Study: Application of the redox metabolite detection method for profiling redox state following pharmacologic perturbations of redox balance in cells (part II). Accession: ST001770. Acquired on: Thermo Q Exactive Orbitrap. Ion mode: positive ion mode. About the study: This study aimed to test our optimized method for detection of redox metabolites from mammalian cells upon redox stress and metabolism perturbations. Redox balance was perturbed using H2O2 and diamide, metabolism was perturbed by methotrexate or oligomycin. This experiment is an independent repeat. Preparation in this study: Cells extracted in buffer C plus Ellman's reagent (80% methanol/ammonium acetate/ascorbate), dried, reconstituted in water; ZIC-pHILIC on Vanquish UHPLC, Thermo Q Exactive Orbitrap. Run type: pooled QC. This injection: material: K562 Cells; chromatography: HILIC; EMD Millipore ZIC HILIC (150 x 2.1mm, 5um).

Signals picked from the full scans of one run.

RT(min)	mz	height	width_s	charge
10.46	256.175	3.6e4	24	-
10.46	144.175	3.5e4	31	-
10.46	583.276	3.3e4	11	-
10.46	236.113	2.8e4	9	-
10.46	227.200	2.8e4	11	-
10.50	464.373	9.5e4	81	-
10.50	136.950	7.4e4	28	-
10.50	195.974	4.2e4	20	-
10.50	192.138	4.0e4	37	-
10.50	233.175	3.9e4	28	-
10.50	128.082	3.8e4	96	-
10.50	560.470	3.6e4	28	-
10.50	215.223	3.3e4	15	-
10.50	760.219	3.3e4	9	-
10.50	285.181	3.3e4	20	-
10.50	185.117	3.2e4	18	-
10.50	224.164	3.0e4	11	-
10.50	246.134	2.8e4	9	-
10.50	198.112	2.8e4	18	-
10.54	162.929	1.2e5	33	-
10.54	144.927	7.1e4	33	-
10.54	144.138	5.5e4	179	-
10.54	253.008	4.8e4	20	-
10.54	226.936	4.3e4	26	-
10.54	207.159	4.2e4	92	-
10.54	260.912	4.1e4	22	-
10.54	221.139	3.8e4	15	-
10.54	141.139	3.7e4	35	-
10.54	191.128	3.6e4	24	-
10.54	237.170	3.6e4	13	-
10.54	444.331	3.5e4	35	-
10.54	263.146	3.1e4	15	-
10.54	152.118	3.1e4	22	-
10.54	190.050	2.8e4	13	-
10.54	111.117	2.7e4	9	-
10.57	186.944	1.2e5	31	-
10.57	268.893	6.0e4	28	-
10.57	203.956	3.4e4	9	-
10.57	154.948	3.3e4	26	-
10.57	144.066	3.2e4	9	-
10.57	526.431	2.7e4	13	-
10.61	202.922	1.5e5	31	-
10.61	234.918	8.6e4	15	-
10.61	168.946	6.0e4	31	-
10.61	122.006	5.5e4	31	-
10.61	220.919	5.4e4	22	-
10.61	96.957	4.8e4	35	-
10.61	197.008	3.7e4	20	-
10.61	180.102	3.4e4	13	-
10.65	344.227	4.8e4	26	-
10.65	181.008	3.8e4	15	-
10.65	170.118	3.6e4	39	-
10.65	130.933	3.2e4	15	-
10.65	336.326	3.2e4	11	-
10.65	294.054	3.0e4	13	-
10.68	335.073	1.1e5	13	-
10.68	305.000	4.6e4	17	-
10.68	365.207	3.5e4	9	-
10.68	278.994	3.4e4	9	-
10.68	708.511	3.3e4	9	-
10.68	177.055	3.2e4	9	-
10.72	245.056	1.5e5	15	-
10.72	280.162	4.8e4	24	-
10.72	200.184	4.7e4	50	-
10.72	267.038	4.4e4	9	-
10.72	102.091	3.9e4	31	-
10.72	759.221	3.8e4	33	-
10.72	239.128	3.2e4	9	-
10.72	177.091	3.1e4	11	-
10.72	87.092	2.8e4	9	-
10.75	265.014	9.5e4	17	-
10.75	280.992	8.2e4	17	-
10.75	203.041	7.5e4	11	-
10.75	158.081	4.2e4	39	-
10.75	463.147	4.2e4	55	-
10.75	198.001	3.7e4	39	-
10.79	301.070	1.2e5	15	-
10.79	300.036	1.1e5	15	-
10.79	216.066	7.8e4	11	-
10.79	200.975	7.8e4	11	-
10.79	214.032	7.2e4	13	-
10.79	353.039	6.0e4	9	-
10.79	359.043	5.8e4	9	-
10.79	405.199	5.5e4	11	-
10.79	381.297	5.3e4	13	-
10.79	611.184	4.3e4	42	-
10.79	360.958	3.7e4	11	-
10.79	237.028	3.4e4	9	-
10.79	79.021	2.8e4	13	-
10.83	198.097	1.7e5	13	-
10.83	259.010	1.7e5	15	-
10.83	322.999	1.4e5	13	-
10.83	144.048	1.3e5	31	-
10.83	447.068	1.2e5	11	-
10.83	243.026	1.1e5	13	-
10.83	323.011	1.1e5	15	-
10.83	283.018	1.1e5	22	-
10.83	209.069	8.6e4	13	-
10.83	223.039	8.5e4	13	-
10.83	212.105	7.2e4	9	-
10.83	285.093	7.0e4	15	-
10.83	324.059	6.8e4	11	-
10.83	232.043	5.9e4	15	-
10.83	451.303	5.6e4	17	-
10.83	400.147	4.9e4	17	-
10.83	252.048	4.9e4	13	-
10.83	261.037	4.8e4	9	-
10.83	202.068	4.6e4	24	-
10.83	360.323	4.5e4	9	-
10.83	335.157	4.5e4	9	-
10.83	141.102	4.4e4	13	-
10.83	353.266	4.4e4	13	-
10.83	166.098	4.3e4	33	-
10.83	116.071	3.9e4	11	-
10.83	251.054	3.9e4	13	-
10.83	230.175	3.9e4	28	-
10.83	226.159	3.8e4	13	-
10.83	415.211	3.8e4	9	-
10.83	106.086	3.4e4	48	-
10.83	181.122	3.4e4	20	-
10.83	139.075	3.3e4	9	-
10.83	254.994	3.3e4	11	-
10.83	100.039	3.2e4	24	-
10.83	158.118	3.1e4	33	-
10.83	129.066	2.9e4	13	-
10.83	247.226	2.7e4	31	-
10.86	710.035	1.4e5	11	-
10.86	301.016	1.3e5	15	-
10.86	338.976	1.2e5	13	-
10.86	110.071	1.0e5	20	-
10.86	316.994	7.6e4	11	-
10.86	250.188	5.6e4	66	-
10.86	358.021	5.4e4	11	-
10.86	398.993	5.3e4	11	-
10.86	313.029	5.2e4	11	-
10.86	383.217	5.0e4	164	-
10.86	90.091	4.9e4	105	-
10.86	89.107	4.6e4	13	-
10.86	324.217	4.5e4	105	-
10.86	620.435	4.4e4	37	-
10.86	290.268	4.3e4	53	-
10.86	117.091	4.0e4	44	-
10.86	89.060	3.9e4	50	-
10.86	708.512	3.6e4	9	-
10.86	403.305	3.4e4	35	-
10.86	283.175	3.0e4	24	-
10.86	73.065	3.0e4	24	-
10.86	112.076	3.0e4	11	-
10.86	181.108	3.0e4	31	-
10.90	273.037	9.1e4	13	-
10.90	165.088	8.6e4	15	-
10.90	139.018	7.7e4	15	-
10.90	270.148	6.3e4	24	-
10.90	212.084	5.9e4	24	-
10.90	117.139	5.2e4	11	-
10.90	225.196	5.0e4	59	-
10.90	123.117	4.6e4	28	-
10.90	664.461	4.1e4	20	-
10.90	153.051	4.1e4	31	-
10.90	100.076	4.0e4	20	-
10.90	364.136	3.6e4	17	-
10.90	247.165	3.4e4	24	-
10.94	156.138	3.7e4	39	-
10.94	126.066	3.4e4	9	-
10.94	482.405	3.3e4	11	-
10.94	237.170	3.2e4	13	-
10.97	397.165	1.1e5	35	-
10.97	529.988	1.0e5	18	-
10.97	309.045	7.0e4	18	-
10.97	725.925	4.9e4	20	-
10.97	183.102	4.7e4	171	-
10.97	280.162	4.7e4	42	-
10.97	560.924	3.5e4	11	-
10.97	234.134	3.1e4	17	-
11.01	337.171	1.7e5	20	-
11.01	627.949	1.5e5	24	1
11.01	545.949	1.0e5	22	-
11.01	649.929	9.9e4	20	-
11.01	257.153	8.9e4	48	-
11.01	546.999	6.9e4	20	-
11.01	586.976	6.4e4	22	-
11.01	262.050	5.1e4	15	-
11.01	573.934	4.5e4	24	-
11.01	671.911	4.3e4	22	-
11.01	191.128	3.8e4	53	-
11.01	665.908	3.7e4	9	-
11.01	226.159	3.2e4	9	-
11.01	169.086	3.0e4	17	-
11.01	285.182	2.9e4	9	-
11.05	384.403	8.1e4	114	-
11.05	212.084	7.2e4	13	-
11.05	567.931	6.5e4	18	-
11.05	121.040	4.8e4	88	-
11.05	747.907	4.7e4	22	-
11.05	277.179	4.7e4	61	-
11.05	663.452	4.3e4	13	-
11.05	166.097	4.3e4	11	-
11.05	177.149	3.7e4	35	-
11.05	145.170	3.6e4	9	-
11.05	438.378	3.3e4	9	-
11.05	179.064	2.8e4	13	-
11.05	79.021	2.7e4	15	-
11.08	136.062	1.7e5	92	-
11.08	252.992	1.3e5	13	-
11.08	426.991	7.0e4	20	-
11.08	567.061	4.8e4	11	-
11.08	372.951	4.6e4	22	-
11.08	177.091	4.3e4	66	-
11.08	165.113	3.9e4	31	-
11.08	74.060	3.9e4	26	-
11.08	633.008	3.8e4	11	-
11.08	643.926	3.4e4	18	-
11.08	177.055	3.4e4	15	-
11.08	136.105	2.7e4	9	-
11.12	102.091	4.2e4	15	-
11.12	170.118	3.3e4	26	-
11.12	152.082	3.2e4	13	-
11.16	181.008	8.5e4	24	-
11.16	274.975	5.3e4	22	-
11.16	684.201	4.6e4	22	-
11.16	213.094	4.3e4	94	-
11.16	343.040	3.8e4	11	-
11.16	212.164	3.7e4	72	-
11.16	336.326	3.3e4	15	-
11.16	297.916	3.1e4	18	-
11.16	259.956	2.7e4	9	-
11.19	348.070	1.1e5	42	-
11.19	303.047	7.9e4	18	-
11.19	130.086	4.1e4	31	-
11.19	152.118	3.0e4	13	-
11.19	197.017	2.8e4	9	-
11.23	291.640	5.4e4	18	-
11.23	116.071	3.6e4	11	-
11.23	256.263	3.4e4	31	-
11.23	74.098	3.2e4	18	-
11.23	194.154	3.0e4	11	-
11.23	234.134	3.0e4	11	-
11.23	113.964	2.9e4	22	-
11.27	176.147	4.5e4	9	-
11.27	230.175	4.2e4	28	-
11.27	280.105	4.1e4	81	-
11.27	304.175	3.7e4	26	-
11.30	148.060	1.3e5	15	-
11.30	225.016	1.1e5	13	-
11.30	127.039	1.0e5	15	-
11.30	350.155	9.7e4	13	-
11.30	243.026	8.5e4	15	-
11.30	261.037	8.3e4	13	-
11.30	375.114	7.4e4	13	-
11.30	177.958	7.0e4	72	-
11.30	278.063	5.7e4	11	-
11.30	207.005	5.4e4	9	-
11.30	198.124	5.1e4	26	-
11.30	219.195	4.9e4	155	-
11.30	176.924	4.8e4	46	-
11.30	483.014	4.6e4	11	-
11.30	402.977	4.1e4	11	-
11.30	127.087	3.8e4	123	-
11.30	181.122	3.6e4	24	-
11.30	154.990	3.5e4	13	-
11.30	526.431	3.5e4	11	-
11.30	141.139	3.5e4	11	-
11.30	289.248	3.4e4	13	-
11.30	204.124	3.2e4	13	-
11.30	685.202	3.1e4	13	-
11.30	371.315	3.0e4	9	-
11.30	236.113	2.9e4	28	-
11.30	244.118	2.7e4	11	-
11.34	471.059	1.0e5	11	-
11.34	305.000	9.3e4	13	-
11.34	172.133	5.9e4	420	-
11.34	300.201	5.7e4	118	-
11.34	193.095	4.8e4	44	-
11.34	170.092	4.7e4	24	-
11.34	209.153	4.7e4	24	-
11.34	300.891	4.5e4	63	-
11.34	310.310	3.7e4	55	-
11.34	403.305	3.7e4	11	-
11.34	103.956	3.5e4	26	-
11.34	283.175	3.3e4	15	-
11.34	708.510	3.2e4	13	-
11.34	341.270	3.2e4	11	-
11.34	91.054	3.0e4	15	-
11.34	376.892	2.7e4	9	-
11.37	399.250	5.6e4	199	-
11.37	142.086	4.6e4	199	-
11.37	179.990	4.5e4	66	-
11.37	204.087	3.9e4	18	-
11.37	139.075	3.7e4	33	-
11.41	484.277	6.6e4	20	-
11.41	140.082	5.6e4	171	-
11.41	144.175	4.2e4	66	-
11.41	218.139	4.2e4	48	-
11.41	192.138	4.1e4	44	-
11.41	100.076	3.7e4	57	-
11.41	170.118	3.4e4	11	-
11.41	438.378	3.3e4	15	-
11.41	364.136	3.0e4	11	-
11.45	746.098	6.3e4	13	-
11.45	442.147	5.8e4	13	-
11.45	115.123	5.1e4	92	-
11.45	153.051	4.2e4	92	-
11.45	247.165	4.0e4	18	-
11.45	415.211	4.0e4	66	-
11.45	186.149	3.6e4	15	-
11.45	272.258	3.6e4	18	-
11.45	158.081	3.6e4	57	-
11.45	365.207	3.6e4	50	-
11.45	460.269	3.5e4	11	-
11.45	256.890	3.4e4	24	-
11.45	319.898	3.2e4	11	-
11.45	145.170	2.7e4	26	-
11.48	284.888	5.5e4	55	-
11.48	376.060	4.4e4	39	-
11.48	171.100	4.0e4	42	-
11.48	303.920	3.7e4	22	-
11.48	620.436	3.7e4	11	-
11.48	194.154	3.5e4	11	-
11.48	177.055	3.4e4	24	-
11.48	221.139	2.7e4	9	-
11.52	201.973	6.3e4	64	-
11.52	250.188	5.0e4	37	-
11.52	382.865	4.6e4	46	-
11.52	611.184	4.2e4	114	-
11.52	158.913	4.1e4	64	-
11.52	187.000	4.1e4	15	-
11.52	197.154	4.1e4	20	-
11.52	144.927	4.0e4	35	-
11.52	168.946	3.2e4	11	-
11.52	140.972	3.1e4	13	-
11.56	218.984	1.2e5	68	-
11.56	186.912	1.0e5	57	-
11.56	391.284	8.1e4	374	-
11.56	239.932	6.9e4	61	-
11.56	400.243	6.8e4	357	-
11.56	146.165	6.6e4	50	-
11.56	297.916	6.2e4	24	-
11.56	344.227	4.3e4	18	-
11.56	154.097	3.7e4	48	-
11.56	256.263	3.5e4	20	-
11.56	157.097	3.4e4	13	-
11.56	247.227	3.3e4	20	-
11.56	152.118	3.1e4	20	-
11.56	294.227	2.9e4	11	-
11.56	760.218	2.8e4	11	-
11.59	203.007	1.4e5	70	-
11.59	222.920	6.5e4	46	-
11.59	223.954	5.1e4	57	-
11.59	233.175	5.1e4	112	-
11.59	178.123	4.2e4	59	-
11.59	157.122	4.1e4	44	-
11.59	260.880	4.1e4	22	-
11.59	101.060	3.9e4	83	-
11.59	96.957	3.8e4	55	-
11.59	306.870	3.2e4	15	-
11.59	190.050	3.0e4	13	-
11.63	217.950	1.0e5	68	-
11.63	198.906	8.4e4	64	-
11.63	186.944	6.0e4	53	-
11.63	136.931	4.1e4	48	-
11.63	294.054	3.5e4	20	-
11.63	116.071	3.1e4	13	-
11.63	185.117	3.0e4	9	-
11.63	124.938	2.8e4	11	-
11.63	113.964	2.6e4	11	-
11.67	220.925	6.4e4	79	-
11.67	238.898	5.4e4	44	-
11.67	136.950	4.8e4	46	-
11.67	212.105	4.7e4	11	-
11.67	102.013	3.3e4	22	-
11.67	111.055	3.1e4	11	-
11.67	140.107	2.7e4	22	-
11.67	220.919	2.7e4	11	-
11.70	296.926	5.1e4	39	-
11.70	532.384	4.2e4	111	-
11.70	120.972	3.9e4	13	-
11.70	154.990	3.6e4	11	-
11.70	116.107	3.5e4	33	-
11.70	215.094	2.7e4	18	-
11.74	202.922	1.0e5	44	-
11.74	162.929	8.9e4	55	-
11.74	205.155	8.2e4	18	-
11.74	278.202	5.3e4	162	-
11.74	226.904	4.3e4	44	-
11.74	140.126	4.0e4	15	-
11.74	212.953	3.7e4	9	-
11.74	106.086	3.7e4	48	-
11.74	239.128	3.7e4	35	-
11.74	304.175	3.1e4	11	-
11.74	154.948	2.8e4	11	-
11.74	283.175	2.7e4	9	-
11.78	203.223	9.4e4	44	-
11.78	218.949	4.2e4	35	-
11.78	181.122	3.9e4	46	-
11.78	620.435	3.5e4	9	-
11.78	103.956	3.5e4	18	-
11.78	234.134	3.2e4	20	-
11.78	91.054	3.1e4	11	-
11.78	560.470	3.0e4	22	-
11.78	336.326	2.7e4	9	-
